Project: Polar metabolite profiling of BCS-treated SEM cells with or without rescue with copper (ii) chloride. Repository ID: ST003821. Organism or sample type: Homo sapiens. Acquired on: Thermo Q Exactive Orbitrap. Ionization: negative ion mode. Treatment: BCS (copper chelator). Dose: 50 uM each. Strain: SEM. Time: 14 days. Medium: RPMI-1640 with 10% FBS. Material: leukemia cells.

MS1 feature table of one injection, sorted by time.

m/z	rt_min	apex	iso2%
403.110	8.79	1.7e5	-
123.902	8.79	1.6e5	-
221.030	8.79	1.5e5	-
366.970	8.79	1.3e5	-
443.048	8.79	1.2e5	-
291.072	8.79	1.2e5	-
403.053	8.79	1.1e5	-
243.160	8.79	1.0e5	-
276.016	8.79	9.7e4	-
351.056	8.81	9.6e4	-
129.056	8.81	4.0e5	-
226.049	8.81	2.8e5	-
165.101	8.81	2.7e5	-
610.176	8.81	2.3e5	-
131.054	8.81	1.9e5	-
144.111	8.81	1.4e5	-
256.096	8.84	1.2e6	-
197.022	8.84	1.0e6	-
138.002	8.84	2.3e5	-
88.004	8.84	2.0e5	-
130.999	8.84	1.8e5	-
163.062	8.84	1.8e5	-
448.123	8.84	1.4e5	-
227.020	8.84	1.3e5	-
225.150	8.84	1.0e5	-
379.050	8.86	1.7e5	-
88.040	8.86	1.4e6	-
381.085	8.86	8.5e5	-
419.064	8.86	8.4e5	-
255.992	8.86	5.4e5	-
92.047	8.86	5.3e5	-
165.097	8.86	5.1e5	-
223.046	8.86	3.9e5	-
335.061	8.86	3.4e5	-
212.002	8.86	3.4e5	-
351.093	8.86	3.2e5	-
242.080	8.86	3.2e5	-
308.051	8.86	3.0e5	-
170.008	8.86	2.2e5	-
238.978	8.86	2.1e5	-
207.051	8.86	1.9e5	-
292.072	8.86	1.8e5	-
397.080	8.86	1.7e5	-
187.098	8.86	1.7e5	-
280.983	8.86	1.5e5	-
201.982	8.86	1.5e5	-
395.063	8.86	1.0e5	-
281.030	8.86	1.0e5	-
192.988	8.86	1.0e5	-
380.089	8.88	2.3e5	-
561.971	8.88	1.6e5	-
439.149	8.89	1.0e6	-
325.059	8.89	8.1e5	-
165.048	8.89	7.3e5	-
338.062	8.89	2.7e5	-
122.025	8.89	2.3e5	-
418.068	8.89	2.0e5	-
163.077	8.89	1.3e5	-
333.083	8.89	1.1e5	-
383.046	8.89	1.1e5	-
429.089	8.89	1.0e5	-
200.174	8.89	9.7e4	-
425.094	8.91	1.5e6	-
434.083	8.91	2.1e5	-
381.111	8.91	5.8e5	-
432.084	8.91	3.4e5	-
153.019	8.91	3.3e5	-
246.034	8.91	3.2e5	-
197.046	8.91	2.4e5	-
127.040	8.91	2.2e5	-
311.062	8.91	2.0e5	-
181.992	8.91	2.0e5	-
139.023	8.91	1.9e5	-
338.017	8.91	1.9e5	-
169.051	8.91	1.4e5	-
141.092	8.91	1.1e5	-
421.062	8.93	1.0e5	-
664.120	8.94	1.6e6	7
433.080	8.94	1.5e6	-
451.073	8.94	1.4e6	4
119.035	8.94	1.3e6	-
364.057	8.94	8.2e5	-
295.885	8.94	5.2e5	-
312.037	8.94	4.6e5	-
241.035	8.94	3.9e5	-
423.078	8.94	3.4e5	-
467.086	8.94	3.4e5	-
331.555	8.94	2.8e5	-
136.040	8.94	2.7e5	-
248.973	8.94	2.5e5	-
113.024	8.94	2.5e5	-
353.089	8.94	2.2e5	-
290.055	8.94	2.1e5	-
213.041	8.94	1.9e5	-
219.071	8.94	1.8e5	-
179.035	8.94	1.8e5	-
333.027	8.94	1.6e5	-
179.056	8.94	1.5e5	-
125.005	8.94	1.5e5	-
417.987	8.94	1.5e5	-
333.047	8.94	1.3e5	-
187.061	8.94	1.2e5	-
389.053	8.94	1.1e5	-
293.068	8.94	1.1e5	-
124.988	8.94	1.1e5	-
490.030	8.94	1.0e5	-
401.053	8.94	1.0e5	-
109.029	8.94	9.8e4	-
416.101	8.96	3.0e5	-
215.020	8.96	3.8e5	-
79.957	8.96	2.2e5	-
384.060	8.96	1.6e5	-
241.012	8.96	1.4e5	-
74.991	8.96	1.4e5	-
354.992	8.96	1.2e5	-
164.000	8.96	1.2e5	-
211.134	8.96	1.0e5	-
337.042	8.96	9.9e4	-
371.047	8.98	2.9e5	-
395.083	8.98	2.6e5	-
321.081	8.99	8.5e5	-
499.051	8.99	3.3e5	-
297.883	8.99	2.9e5	-
343.068	8.99	2.8e5	-
521.033	8.99	2.0e5	-
393.067	8.99	1.9e5	-
141.019	8.99	1.7e5	-
203.020	8.99	1.7e5	-
286.978	8.99	1.5e5	-
418.001	8.99	1.2e5	-
330.980	8.99	1.1e5	-
446.095	8.99	1.0e5	-
249.022	9.01	9.4e5	-
271.004	9.01	1.6e6	10
133.014	9.01	1.4e6	-
217.035	9.01	1.3e6	-
261.062	9.01	4.2e5	-
294.055	9.01	3.1e5	-
165.034	9.01	2.0e5	-
624.069	9.01	1.3e5	-
365.002	9.01	1.2e5	-
169.098	9.01	1.1e5	-
185.987	9.01	1.0e5	-
391.069	9.01	9.6e4	-
395.008	9.03	9.9e4	-
115.076	9.04	1.2e6	-
168.043	9.04	1.1e6	-
125.007	9.04	2.5e5	-
519.980	9.04	2.4e5	-
151.025	9.04	1.4e5	-
122.033	9.04	1.1e5	-
185.046	9.04	1.0e5	-
170.028	9.04	9.7e4	-
475.003	9.06	9.8e4	-
313.041	9.06	1.5e5	-
397.025	9.06	1.1e5	-
471.070	9.08	2.1e5	-
349.078	9.09	7.0e5	-
456.086	9.09	3.4e5	8
212.057	9.09	3.2e5	-
343.052	9.09	1.9e5	-
327.057	9.09	1.7e5	-
335.095	9.09	1.7e5	-
277.037	9.09	1.5e5	-
293.033	9.09	1.4e5	-
157.014	9.09	1.3e5	-
288.039	9.09	1.2e5	-
292.059	9.11	5.2e5	-
335.042	9.11	5.1e5	-
305.032	9.11	3.2e5	-
334.046	9.11	1.4e5	-
307.031	9.11	2.8e5	-
345.083	9.11	2.4e5	-
309.083	9.11	2.4e5	-
309.046	9.11	2.1e5	-
355.052	9.11	1.8e5	-
145.055	9.11	1.7e5	-
72.993	9.11	1.4e5	-
180.989	9.11	1.3e5	-
394.992	9.11	1.3e5	-
304.036	9.11	1.2e5	-
92.022	9.11	1.2e5	-
308.033	9.11	1.1e5	-
253.036	9.11	1.0e5	-
242.067	9.14	1.1e6	-
346.992	9.14	6.9e5	-
187.025	9.14	6.3e5	-
289.068	9.14	2.4e5	-
314.965	9.14	1.7e5	-
333.092	9.14	1.3e5	-
424.970	9.14	9.6e4	-
313.113	9.15	7.3e5	-
173.046	9.16	2.6e5	-
146.059	9.16	2.1e5	-
245.078	9.16	2.0e5	-
367.069	9.16	1.5e5	-
808.176	9.16	1.5e5	-
109.041	9.16	1.4e5	-
152.035	9.16	1.4e5	-
265.035	9.16	1.2e5	-
